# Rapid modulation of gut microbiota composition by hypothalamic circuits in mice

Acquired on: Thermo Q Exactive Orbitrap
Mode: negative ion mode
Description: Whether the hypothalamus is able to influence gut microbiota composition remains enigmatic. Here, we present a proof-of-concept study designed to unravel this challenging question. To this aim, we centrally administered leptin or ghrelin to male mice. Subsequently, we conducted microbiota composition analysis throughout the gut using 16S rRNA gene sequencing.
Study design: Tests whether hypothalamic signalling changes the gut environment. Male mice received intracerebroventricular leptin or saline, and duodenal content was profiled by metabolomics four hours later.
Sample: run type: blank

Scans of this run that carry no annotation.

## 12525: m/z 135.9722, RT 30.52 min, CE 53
61.988;100 | 76.965;5 | 91.994;5 | 120.852;6 | 126.135;5 | 135.972;15

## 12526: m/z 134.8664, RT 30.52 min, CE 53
65.015;31 | 67.958;11 | 90.986;11 | 91.989;16 | 92.026;55 | 99.927;18 | 116.999;10 | 134.867;100

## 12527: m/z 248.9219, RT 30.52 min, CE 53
81.025;29 | 91.993;45 | 92.024;30 | 99.927;100 | 116.976;32 | 134.996;29 | 166.970;33 | 209.863;38

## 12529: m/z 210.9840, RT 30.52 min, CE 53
51.959;38 | 64.026;40 | 68.996;47 | 91.992;100 | 107.124;43 | 143.085;44 | 161.129;43 | 204.057;46

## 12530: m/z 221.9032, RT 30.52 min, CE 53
82.206;40 | 91.992;100 | 118.901;45 | 185.306;49

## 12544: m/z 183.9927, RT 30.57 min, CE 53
60.965;3 | 68.996;100 | 69.999;43 | 91.992;3 | 112.988;11 | 113.991;22 | 136.168;3 | 137.906;3

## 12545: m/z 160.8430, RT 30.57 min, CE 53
66.050;19 | 91.989;27 | 91.996;20 | 160.844;100

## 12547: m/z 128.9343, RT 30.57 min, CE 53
80.971;15 | 84.944;100

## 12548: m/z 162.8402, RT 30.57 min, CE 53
61.948;3 | 61.988;100 | 70.018;3 | 112.968;3 | 162.841;13

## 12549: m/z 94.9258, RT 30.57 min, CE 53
72.109;48 | 94.926;100

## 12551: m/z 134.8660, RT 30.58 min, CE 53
62.960;8 | 65.015;18 | 85.036;10 | 91.991;17 | 92.026;40 | 134.867;100

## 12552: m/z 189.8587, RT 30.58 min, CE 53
60.933;15 | 61.988;100 | 88.099;16 | 91.988;21 | 91.993;35 | 143.866;37 | 157.126;18

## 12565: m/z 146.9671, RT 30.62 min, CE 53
61.988;100

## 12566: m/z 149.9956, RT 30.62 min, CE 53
51.826;12 | 62.951;13 | 67.798;14 | 73.563;14 | 92.844;16 | 106.006;63 | 109.804;21 | 131.808;19 | 149.996;100

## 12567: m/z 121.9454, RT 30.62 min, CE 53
61.988;100 | 63.634;3 | 63.993;3 | 71.824;2 | 76.496;2

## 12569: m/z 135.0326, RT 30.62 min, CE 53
64.078;17 | 65.015;27 | 66.010;19 | 91.990;27 | 92.026;100 | 99.927;28 | 108.871;16 | 135.033;47

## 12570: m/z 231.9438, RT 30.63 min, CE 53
61.988;100 | 91.994;6 | 99.927;14 | 148.860;6 | 206.823;5

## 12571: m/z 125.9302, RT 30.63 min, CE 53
65.999;77 | 91.992;99 | 118.839;83 | 125.930;100

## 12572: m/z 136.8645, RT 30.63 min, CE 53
65.999;47 | 79.958;38 | 91.990;40 | 136.865;100

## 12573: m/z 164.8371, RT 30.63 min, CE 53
61.988;100 | 62.020;42 | 121.013;50 | 164.838;57

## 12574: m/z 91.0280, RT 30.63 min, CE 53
50.173;95 | 54.001;91 | 57.610;93 | 58.062;84 | 71.769;100 | 89.155;97

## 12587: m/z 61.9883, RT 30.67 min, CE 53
61.988;100

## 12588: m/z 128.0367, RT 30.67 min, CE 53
82.094;13 | 117.011;15 | 120.985;16 | 124.109;13 | 128.037;100

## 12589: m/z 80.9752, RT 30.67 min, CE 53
54.145;96 | 60.134;93 | 70.237;79 | 72.276;100 | 72.963;85 | 78.913;98

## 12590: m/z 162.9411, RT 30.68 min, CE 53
52.073;2 | 61.988;100 | 62.938;3 | 91.991;3 | 92.056;3 | 112.994;3

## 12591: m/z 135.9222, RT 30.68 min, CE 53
56.961;5 | 61.988;100 | 91.992;14 | 99.132;6 | 100.852;5 | 103.987;6

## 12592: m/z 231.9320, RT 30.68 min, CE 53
61.988;100 | 86.894;6 | 91.993;6 | 99.927;13 | 116.928;7 | 140.132;6

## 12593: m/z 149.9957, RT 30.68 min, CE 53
57.991;27 | 59.946;34 | 84.036;34 | 90.860;44 | 91.990;100 | 144.905;51

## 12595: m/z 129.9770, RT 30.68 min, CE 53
61.988;100 | 71.669;9 | 73.368;9 | 77.157;11 | 86.576;8 | 89.547;11 | 91.456;9

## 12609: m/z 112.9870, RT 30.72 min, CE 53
68.996;100 | 112.987;3

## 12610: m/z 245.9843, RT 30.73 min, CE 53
61.988;100 | 91.991;2

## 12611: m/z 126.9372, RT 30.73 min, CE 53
50.873;8 | 58.884;8 | 62.222;8 | 82.947;100 | 97.695;9

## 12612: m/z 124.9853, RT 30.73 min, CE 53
61.988;100 | 91.550;4 | 91.991;5

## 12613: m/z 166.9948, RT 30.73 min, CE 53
54.241;12 | 62.129;13 | 68.996;100 | 91.990;16 | 96.345;14 | 126.812;17

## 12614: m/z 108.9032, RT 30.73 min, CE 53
53.274;79 | 64.301;85 | 66.412;100 | 66.734;92

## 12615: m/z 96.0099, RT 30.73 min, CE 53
50.003;40 | 53.017;12 | 68.014;100 | 91.991;38 | 96.010;36

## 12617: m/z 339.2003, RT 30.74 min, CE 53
79.958;64 | 119.052;55 | 119.107;23 | 183.013;100 | 258.181;26 | 339.201;70

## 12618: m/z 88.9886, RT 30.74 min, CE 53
60.294;87 | 62.422;86 | 63.456;82 | 64.567;94 | 69.542;100 | 82.333;95

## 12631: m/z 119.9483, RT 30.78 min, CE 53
61.988;100

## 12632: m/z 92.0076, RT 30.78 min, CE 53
50.404;83 | 61.617;79 | 67.664;92 | 77.806;100 | 81.061;79 | 82.793;88 | 86.130;94 | 87.808;88

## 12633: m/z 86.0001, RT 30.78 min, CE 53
54.784;5 | 79.963;6 | 86.000;100

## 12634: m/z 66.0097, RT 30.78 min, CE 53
58.307;1 | 66.010;100

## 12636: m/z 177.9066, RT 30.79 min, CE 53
61.988;100 | 91.993;18 | 92.986;12 | 100.954;15 | 151.916;14

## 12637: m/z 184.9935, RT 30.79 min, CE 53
52.096;11 | 54.786;12 | 60.368;14 | 68.996;100 | 90.409;13 | 92.276;19 | 105.515;13 | 120.897;16 | 148.576;14 | 173.626;18

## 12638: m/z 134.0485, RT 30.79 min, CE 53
91.989;53 | 91.994;44 | 110.908;31 | 134.049;100

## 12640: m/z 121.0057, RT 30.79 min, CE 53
50.210;63 | 60.170;59 | 64.901;68 | 89.261;65 | 91.992;100 | 101.226;65

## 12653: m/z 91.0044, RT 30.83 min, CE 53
50.079;69 | 62.404;85 | 72.993;83 | 77.304;82 | 79.004;79 | 85.672;81 | 86.713;100

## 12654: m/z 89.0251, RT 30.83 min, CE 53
78.314;11 | 86.710;11 | 89.025;100

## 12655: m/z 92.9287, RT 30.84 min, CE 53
60.042;20 | 64.007;21 | 65.015;84 | 65.999;35 | 92.929;100

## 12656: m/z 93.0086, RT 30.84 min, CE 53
64.007;39 | 65.015;96 | 65.999;53 | 93.010;100

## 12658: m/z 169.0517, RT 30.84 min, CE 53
83.014;100 | 85.030;73 | 90.042;67 | 101.031;70 | 169.051;98

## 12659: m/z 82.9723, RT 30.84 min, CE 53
52.751;93 | 60.384;100 | 60.397;81 | 65.433;95

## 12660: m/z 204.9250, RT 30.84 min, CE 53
51.811;7 | 60.401;7 | 60.665;7 | 61.988;100 | 63.259;6 | 81.807;6 | 82.527;8 | 91.988;8 | 91.993;8 | 131.636;7

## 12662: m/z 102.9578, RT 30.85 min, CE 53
54.803;61 | 55.058;54 | 56.728;63 | 58.721;55 | 59.703;58 | 61.766;67 | 61.988;100 | 85.163;61 | 86.013;66 | 97.312;75 | 98.749;73

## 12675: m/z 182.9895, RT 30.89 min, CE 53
68.996;100 | 112.987;29

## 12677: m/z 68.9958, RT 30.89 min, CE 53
50.692;76 | 53.243;81 | 59.971;80 | 61.017;100

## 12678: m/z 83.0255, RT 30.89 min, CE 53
52.503;8 | 53.375;10 | 56.040;7 | 57.852;8 | 63.143;9 | 72.871;8 | 83.026;100

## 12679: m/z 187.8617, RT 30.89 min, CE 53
61.988;100 | 62.329;16 | 68.845;17 | 70.362;17 | 77.540;19 | 78.405;18 | 122.935;18 | 141.869;45

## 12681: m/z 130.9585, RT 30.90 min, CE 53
59.970;75 | 78.014;67 | 84.063;100 | 86.941;96 | 91.991;72 | 107.926;84

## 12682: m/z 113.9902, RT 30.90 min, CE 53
51.470;36 | 68.996;100 | 69.999;76 | 80.621;42 | 83.314;42 | 95.821;49 | 96.842;39 | 112.286;44

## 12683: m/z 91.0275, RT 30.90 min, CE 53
53.793;83 | 76.898;100 | 78.588;94 | 82.997;91

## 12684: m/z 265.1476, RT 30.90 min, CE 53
52.958;16 | 61.988;31 | 63.978;16 | 79.958;29 | 91.990;39 | 96.961;100

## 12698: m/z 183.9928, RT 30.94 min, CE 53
68.996;100 | 69.999;45 | 91.990;4 | 112.987;11 | 113.990;21
